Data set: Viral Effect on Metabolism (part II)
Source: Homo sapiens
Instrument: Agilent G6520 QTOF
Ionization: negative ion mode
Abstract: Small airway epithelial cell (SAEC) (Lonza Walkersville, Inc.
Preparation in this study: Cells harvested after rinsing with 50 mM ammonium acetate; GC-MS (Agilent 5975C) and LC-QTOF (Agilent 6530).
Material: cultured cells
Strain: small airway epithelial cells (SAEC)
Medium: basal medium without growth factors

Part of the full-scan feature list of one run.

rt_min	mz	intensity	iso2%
2.30	145.057	1.4e3	-
2.30	196.996	1.3e3	-
2.30	148.996	1.2e3	-
2.30	323.217	1.2e3	-
2.32	186.973	4.1e3	-
2.32	339.199	3.0e3	-
2.32	766.537	2.7e3	-
2.32	383.064	2.1e3	-
2.32	239.078	2.0e3	-
2.32	291.103	1.7e3	-
2.32	605.997	1.4e3	-
2.32	470.152	1.4e3	-
2.32	691.974	1.3e3	-
2.33	461.041	3.5e3	-
2.33	297.152	3.3e3	-
2.33	165.025	3.2e3	-
2.33	253.021	3.0e3	-
2.33	383.068	2.6e3	-
2.33	261.057	2.4e3	-
2.33	225.061	2.2e3	-
2.33	487.179	2.0e3	-
2.33	168.967	1.7e3	-
2.33	195.034	1.6e3	-
2.33	262.075	1.5e3	-
2.33	112.986	1.4e3	-
2.33	279.039	1.3e3	-
2.33	311.295	1.2e3	-
2.33	326.183	1.2e3	-
2.33	213.185	1.2e3	-
2.35	283.030	1.8e3	-
2.35	867.003	1.8e3	-
2.35	866.004	1.6e3	-
2.35	242.217	1.5e3	-
2.35	312.169	1.4e3	-
2.35	257.236	1.4e3	-
2.35	127.003	1.3e3	-
2.35	138.020	1.2e3	-
2.37	269.247	3.3e3	-
2.37	882.997	3.1e3	-
2.37	715.972	2.5e3	-
2.37	808.645	2.4e3	-
2.37	137.028	2.4e3	-
2.37	267.233	1.8e3	-
2.37	856.607	1.7e3	-
2.37	727.993	1.5e3	-
2.37	1010.025	1.3e3	-
2.37	326.188	1.3e3	-
2.37	1031.977	1.2e3	-
2.38	671.468	4.3e3	-
2.38	737.539	4.2e3	-
2.38	752.544	4.1e3	51
2.38	810.678	3.5e3	-
2.38	618.485	3.4e3	-
2.38	697.481	3.4e3	-
2.38	730.535	3.2e3	-
2.38	758.568	3.2e3	-
2.38	756.552	2.9e3	-
2.38	725.511	2.6e3	-
2.38	673.483	2.4e3	-
2.38	744.562	2.3e3	-
2.38	1029.612	2.3e3	-
2.38	854.566	2.2e3	-
2.38	809.657	2.1e3	-
2.38	645.452	2.0e3	-
2.38	875.673	1.9e3	-
2.38	782.610	1.8e3	-
2.38	880.577	1.8e3	-
2.38	129.091	1.8e3	-
2.38	1001.583	1.7e3	-
2.38	1015.986	1.7e3	-
2.38	826.532	1.6e3	-
2.38	783.004	1.5e3	-
2.38	860.614	1.3e3	-
2.40	736.537	3.7e3	-
2.40	236.179	3.6e3	-
2.40	759.568	3.3e3	-
2.40	842.593	3.1e3	-
2.40	735.545	2.7e3	-
2.40	734.534	2.7e3	-
2.40	814.563	2.1e3	-
2.40	687.538	1.6e3	-
2.42	264.160	2.7e3	-
2.42	554.342	2.6e3	-
2.42	733.544	2.5e3	-
2.42	582.364	1.7e3	-
2.42	267.089	1.4e3	-
2.42	388.815	1.4e3	-
2.43	433.294	2.0e3	-
2.43	581.366	1.8e3	-
2.43	254.076	1.2e3	-
2.45	894.945	2.4e3	-
2.45	439.082	2.4e3	-
2.45	176.983	1.3e3	-
2.47	1092.659	3.6e3	-
2.47	356.102	3.6e3	-
2.47	844.947	3.1e3	-
2.47	296.082	2.6e3	-
2.47	404.110	2.5e3	-
2.47	1090.642	2.4e3	-
2.47	230.991	2.2e3	-
2.47	1110.669	2.1e3	-
2.47	774.544	1.9e3	-
2.47	381.073	1.6e3	-
2.47	1108.653	1.6e3	-
2.47	744.171	1.5e3	-
2.47	1120.694	1.5e3	-
2.47	315.252	1.3e3	-
2.47	271.028	1.3e3	-
2.48	1064.629	2.5e3	-
2.48	1082.640	2.1e3	-
2.48	280.982	2.1e3	-
2.48	407.278	1.5e3	-
2.48	394.974	1.4e3	-
2.50	722.183	2.7e3	-
2.50	211.066	1.7e3	-
2.50	132.997	1.5e3	-
2.50	365.264	1.5e3	-
2.52	738.514	3.4e3	-
2.52	746.532	2.4e3	-
2.53	720.497	2.5e3	-
2.53	1038.614	1.4e3	-
2.53	185.155	1.2e3	-
2.53	431.082	1.2e3	-
2.55	171.102	1.3e3	-
2.55	706.994	1.3e3	-
2.55	1054.610	1.2e3	-
2.58	644.463	2.6e3	-
2.58	670.480	2.6e3	-
2.58	749.171	1.5e3	-
2.60	660.460	2.6e3	-
2.60	1028.593	2.4e3	-
2.60	319.227	1.4e3	-
2.60	363.259	1.3e3	-
2.62	1030.607	3.9e3	-
2.62	986.586	1.3e3	-
2.63	1070.671	4.0e3	25
2.63	1086.665	4.0e3	20
2.63	477.326	1.5e3	-
2.63	759.147	1.2e3	-
2.63	289.074	1.2e3	-
2.65	544.965	3.1e3	-
2.65	125.017	1.6e3	-
2.65	730.544	1.5e3	-
2.65	1063.296	1.2e3	-
2.67	480.969	1.9e3	-
2.67	1085.279	1.8e3	-
2.67	499.129	1.5e3	-
2.67	192.070	1.2e3	-
2.68	744.952	3.6e3	-
2.68	483.132	2.7e3	-
2.68	431.102	1.5e3	-
2.70	765.156	1.4e3	-
2.70	1070.307	1.3e3	-
2.70	194.058	1.3e3	-
2.72	694.956	3.0e3	-
2.72	353.049	2.0e3	-
2.73	279.038	3.1e3	-
2.73	558.319	1.4e3	-
2.73	165.021	1.4e3	-
2.73	585.178	1.3e3	-
2.75	415.041	1.7e3	-
2.75	369.108	1.7e3	-
2.75	561.165	1.4e3	-
2.75	412.133	1.2e3	-
2.77	243.062	4.2e3	-
2.77	530.287	2.9e3	-
2.77	757.156	1.6e3	-
2.77	316.116	1.4e3	-
2.77	872.404	1.2e3	-
2.77	691.209	1.2e3	-
2.77	580.964	1.2e3	-
2.78	848.405	3.1e3	-
2.78	644.958	2.9e3	-
2.78	659.515	1.3e3	-
2.78	183.019	1.3e3	-
2.78	528.269	1.3e3	-
2.80	823.546	4.2e3	-
2.80	825.562	3.6e3	-
2.80	821.532	3.2e3	-
2.80	819.534	1.6e3	-
2.80	530.966	1.6e3	-
2.80	387.114	1.5e3	-
2.82	594.962	2.7e3	-
2.82	381.082	2.4e3	-
2.82	819.525	1.6e3	-
2.82	275.104	1.4e3	-
2.82	827.574	1.3e3	-
2.83	793.503	2.6e3	-
2.83	1113.635	2.6e3	-
2.83	1139.649	1.7e3	-
2.83	723.184	1.5e3	-
2.83	1141.663	1.5e3	-
2.83	794.516	1.3e3	-
2.85	504.276	1.4e3	-
2.87	1087.621	2.9e3	-
2.87	767.489	2.4e3	-
2.87	768.514	1.6e3	-
2.88	497.312	3.8e3	-
2.88	279.039	2.9e3	-
2.88	541.339	2.3e3	-
